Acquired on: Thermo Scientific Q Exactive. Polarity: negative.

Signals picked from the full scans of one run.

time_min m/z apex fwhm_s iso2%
2.38 296.231 2.9e5 3 -
2.38 303.145 2.8e5 5 -
2.38 417.177 2.4e5 2 -
2.38 287.223 6.5e5 9 -
2.38 179.012 4.2e5 7 -
2.38 381.156 2.5e5 3 -
2.38 467.265 2.5e5 2 -
2.38 197.046 2.2e5 1 -
2.39 238.941 7.2e5 7 -
2.39 368.252 5.2e5 6 -
2.39 672.149 4.5e5 6 -
2.39 155.035 4.0e5 9 -
2.39 369.119 2.5e5 2 -
2.39 239.181 5.7e5 5 -
2.39 309.207 5.2e5 7 -
2.39 221.082 4.8e5 4 -
2.40 365.233 3.9e5 7 -
2.40 239.177 7.5e5 10 -
2.40 628.524 7.1e5 9 -
2.40 425.364 6.7e5 6 -
2.40 197.155 4.0e5 4 -
2.40 127.076 3.2e5 4 -
2.40 599.489 2.6e5 3 -
2.40 135.045 2.6e5 3 -
2.40 695.895 2.5e5 5 -
2.41 238.944 7.0e5 5 -
2.41 297.147 5.9e5 4 -
2.41 524.111 3.2e5 4 -
2.41 495.333 2.7e5 2 -
2.41 395.171 2.7e5 2 -
2.41 238.918 2.3e5 2 -
2.41 539.431 2.9e5 4 -
2.42 281.212 4.3e5 6 -
2.42 177.040 2.7e5 2 -
2.43 511.400 2.5e5 3 -
2.43 165.110 7.0e5 2 -
2.43 598.131 3.5e5 6 -
2.44 298.211 7.8e5 7 -
2.44 655.552 6.4e5 7 -
2.44 352.125 3.4e5 3 -
2.44 643.301 3.0e5 2 -
2.44 595.157 2.9e5 6 -
2.44 164.973 8.1e5 5 -
2.44 267.197 6.7e5 6 -
2.44 316.185 3.9e5 7 -
2.44 443.248 3.1e5 4 -
2.45 208.061 6.1e5 4 -
2.45 314.169 3.0e5 4 -
2.45 258.143 6.6e5 7 -
2.45 445.085 6.1e5 5 -
2.45 226.061 4.7e5 9 -
2.45 245.176 3.3e5 2 -
2.45 687.130 3.2e5 3 -
2.46 396.348 7.5e5 3 -
2.46 340.221 4.9e5 6 -
2.46 287.078 3.6e5 2 -
2.46 330.237 6.0e5 4 -
2.46 303.182 3.5e5 6 -
2.46 357.265 3.5e5 6 -
2.46 194.906 3.4e5 1 -
2.47 150.009 8.6e5 7 -
2.47 373.100 7.1e5 4 -
2.47 238.945 5.1e5 2 -
2.47 317.072 4.8e5 5 -
2.47 336.130 4.8e5 2 -
2.47 151.006 4.6e5 9 -
2.48 463.096 7.2e5 3 -
2.48 300.026 6.8e5 5 -
2.48 507.085 6.3e5 5 -
2.48 373.062 4.7e5 2 -
2.48 153.092 4.0e5 6 -
2.48 386.300 4.7e5 6 -
2.48 613.112 4.2e5 4 -
2.49 92.022 5.5e5 4 -
2.49 457.227 7.2e5 3 -
2.49 497.385 7.1e5 8 -
2.49 191.071 6.4e5 3 -
2.50 389.077 8.4e5 7 -
2.50 323.186 7.3e5 7 -
2.50 384.248 6.6e5 4 -
2.50 533.260 4.5e5 2 -
2.50 179.038 7.2e5 22 -
2.51 724.599 8.1e5 5 -
2.51 409.186 6.5e5 3 -
2.52 286.174 6.5e5 2 -
2.52 397.296 5.4e5 2 -
2.52 372.066 8.2e5 4 -
2.52 295.082 7.7e5 4 -
2.53 224.032 8.2e5 5 -
2.53 337.166 8.6e5 8 -
2.53 356.216 8.5e5 3 -
2.53 529.338 8.2e5 4 -
2.53 439.343 7.5e5 2 -
2.53 513.233 7.1e5 10 -
2.53 342.200 7.1e5 5 -
2.54 471.332 8.6e5 6 -
2.54 453.286 8.0e5 10 -
2.54 331.104 7.7e5 4 -
2.54 428.237 6.5e5 2 -
2.54 531.245 7.5e5 5 -
